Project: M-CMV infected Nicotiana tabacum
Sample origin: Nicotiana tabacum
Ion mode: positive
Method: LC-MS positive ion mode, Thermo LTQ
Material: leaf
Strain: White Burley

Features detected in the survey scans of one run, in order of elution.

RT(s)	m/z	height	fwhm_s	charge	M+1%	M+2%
335	893.8	2.8e4	9	1	91	-
335	325.5	2.6e4	2	-	-	-
335	607.6	2.4e4	5	-	-	-
335	624.7	2.3e4	2	1	36	-
335	714.3	2.3e4	4	-	-	-
335	320.3	2.0e4	3	-	-	-
335	809.8	1.9e4	6	-	-	-
335	728.6	1.9e4	4	-	-	-
335	776.6	1.8e4	4	-	-	-
335	742.5	6.9e4	3	-	-	-
335	906.9	5.1e4	5	-	-	-
335	922.9	2.2e4	5	-	-	-
335	900.7	1.8e4	4	-	-	-
336	881.7	7.0e4	8	-	-	-
336	271.4	5.5e4	2	-	-	-
336	856.7	4.7e4	3	1	69	-
336	904.8	3.3e4	15	-	-	-
336	299.4	3.2e4	3	-	-	-
336	606.5	2.4e4	4	-	-	-
336	918.2	2.3e4	3	-	-	-
336	958.1	2.0e4	2	-	-	-
336	871.8	1.7e4	6	-	-	-
336	741.9	1.6e4	6	-	-	-
336	645.6	1.5e4	6	-	-	-
336	997.7	1.4e4	4	-	-	-
336	510.6	1.3e4	3	-	-	-
336	760.4	5.6e4	2	-	-	-
336	712.4	5.4e4	2	1	53	-
336	705.7	4.0e4	2	-	-	-
336	331.5	3.8e4	3	-	-	-
336	793.8	3.6e4	6	-	-	-
336	852.8	3.3e4	5	-	-	-
336	515.7	3.1e4	2	-	-	-
336	494.1	2.9e4	3	-	-	-
336	943.6	2.6e4	3	1	60	-
336	901.9	2.5e4	7	1	87	-
336	792.8	2.3e4	4	-	-	-
336	612.5	2.1e4	3	-	-	-
336	670.5	2.0e4	3	-	-	-
336	495.1	1.8e4	3	-	-	-
